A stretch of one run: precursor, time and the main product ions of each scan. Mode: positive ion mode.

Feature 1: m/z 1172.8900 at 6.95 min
283.2628,1000 284.2662,174 311.2939,113 255.2316,81 89.0601,36 95.0860,28

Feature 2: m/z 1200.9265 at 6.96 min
283.2627,1000 311.2939,960 312.2971,179 284.2660,176 89.0601,33 95.0859,30 133.0859,20 83.0860,20

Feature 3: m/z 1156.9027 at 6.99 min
283.2627,1000 311.2939,999 312.2971,197 284.2661,177 89.0601,36 1156.8998,34 95.0859,32 133.0859,24 81.0704,23

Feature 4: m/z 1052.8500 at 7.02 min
311.2940,1000 98.9845,311 312.2972,214

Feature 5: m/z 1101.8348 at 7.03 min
1101.8347,1000 312.2972,38 817.5620,34 311.2939,29 313.3001,23 117.0911,21 818.5620,13 314.3029,11 175.1351,9 98.9856,7

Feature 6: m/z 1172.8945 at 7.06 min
283.2627,1000 255.2314,263 311.2939,238 284.2661,183 312.2975,51 256.2348,41 89.0602,31 95.0860,30 1172.8947,21 81.0705,20

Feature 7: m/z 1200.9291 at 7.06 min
283.2628,1000 311.2940,944 284.2661,183 312.2973,175 89.0601,39 309.2783,32 95.0859,29 1200.9291,28 81.0704,26 133.0861,22

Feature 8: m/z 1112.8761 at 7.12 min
283.2627,1000 311.2939,990 312.2972,209 284.2661,177 1112.8763,39 89.0602,31 95.0859,29 133.0857,22 81.0704,21

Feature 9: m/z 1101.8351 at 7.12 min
1101.8348,1000 117.0912,43 312.2974,38 817.5623,35 311.2940,30 313.3000,18 175.1326,17 818.5654,17 115.0769,13 281.2473,12

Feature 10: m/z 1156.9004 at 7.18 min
283.2625,1000 311.2937,964 312.2969,182 284.2658,177 89.0601,32 95.0858,24 1156.9017,24 81.0703,21

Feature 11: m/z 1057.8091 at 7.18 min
1057.8085,1000 773.5378,29 312.2972,29 200.2369,29 311.2942,20 774.5389,16 313.3000,16

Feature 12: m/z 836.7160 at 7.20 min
311.2939,1000 283.2627,453 312.2972,220 89.0602,136 284.2662,134 297.2780,78 117.0912,73 836.7169,73 200.2369,67 201.2406,61

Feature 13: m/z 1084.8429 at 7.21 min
283.2625,1000 284.2658,187 255.2313,148 311.2936,138 312.2968,32 256.2348,25 1084.8427,21

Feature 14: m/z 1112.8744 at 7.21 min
283.2625,1000 311.2937,957 312.2969,192 284.2658,184 1112.8744,31 89.0601,28 95.0858,24

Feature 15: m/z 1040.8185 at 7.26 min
283.2626,1000 284.2659,186 311.2937,134 255.2313,100 312.2970,32 1040.8186,21

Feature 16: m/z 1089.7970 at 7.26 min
1089.7982,1000 833.5617,24 284.2657,16 283.2641,14 285.2687,12 457.3403,12 834.5770,10 655.5005,7

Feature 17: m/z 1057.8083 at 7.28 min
1057.8087,1000 773.5361,34 312.2971,24 311.2936,16 774.5389,15 313.3065,14 200.2404,9 314.3028,6

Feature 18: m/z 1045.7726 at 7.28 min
1045.7727,1000 789.5326,27 284.2659,24 283.2630,16 790.5350,16 311.2940,12 312.2975,10 285.2691,9 98.9856,8 89.0610,6

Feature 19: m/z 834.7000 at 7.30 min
200.2370,1000 283.2626,989 297.2782,862 311.2938,709 269.2470,492 201.2404,208 298.2816,197 284.2660,193 312.2973,137 270.2504,94

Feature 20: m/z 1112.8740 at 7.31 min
283.2626,1000 311.2937,956 312.2970,194 284.2658,188 89.0601,28 1112.8755,24 95.0858,24

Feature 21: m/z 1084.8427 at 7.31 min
283.2627,1000 255.2315,311 311.2939,310 284.2661,165 312.2973,65 256.2350,49 1084.8469,31 89.0601,28 95.0859,21

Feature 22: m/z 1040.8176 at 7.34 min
283.2627,1000 284.2660,188 255.2314,186 311.2938,179 312.2970,39 256.2349,31

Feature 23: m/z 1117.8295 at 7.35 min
1117.8300,1000 833.5587,22 861.5895,21 834.5634,10 862.5950,9 283.2633,5

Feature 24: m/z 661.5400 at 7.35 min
661.5376,1000 200.2372,131 228.2716,32 95.0869,25 495.2754,22 81.0710,19 323.2602,15 311.2981,11 339.2933,9 109.1026,9

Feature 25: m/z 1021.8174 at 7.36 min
587.4639,1000 588.4672,393 457.3411,229 283.2626,58 311.2941,57 458.3450,55 589.4693,41

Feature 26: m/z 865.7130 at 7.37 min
865.7094,1000 283.2632,19 309.2835,12 200.2394,9 311.2981,6 585.4067,6

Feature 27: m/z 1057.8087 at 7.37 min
1057.8088,1000 773.5373,43 774.5401,21

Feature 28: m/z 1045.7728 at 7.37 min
1045.7727,1000 613.4796,72 789.5313,28 790.5364,10 457.3411,8 761.4999,8 817.5650,5

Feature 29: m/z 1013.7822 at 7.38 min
1013.7824,1000 729.5104,36 117.0911,31 173.1534,22 730.5140,16 98.9845,13 115.1132,10 175.1351,9 115.0769,7

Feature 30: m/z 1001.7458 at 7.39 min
1001.7461,1000 98.9845,52 745.5065,26 746.5082,13 283.2622,5

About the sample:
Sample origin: Homo sapiens
MS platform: Q Exactive
Study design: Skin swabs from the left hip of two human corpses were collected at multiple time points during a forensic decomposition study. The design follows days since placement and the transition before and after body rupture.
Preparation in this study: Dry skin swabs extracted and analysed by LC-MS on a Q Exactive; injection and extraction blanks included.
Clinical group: post rupture
Material: skin swab, left hip (dry swab)
Time: 10 days since placement
Data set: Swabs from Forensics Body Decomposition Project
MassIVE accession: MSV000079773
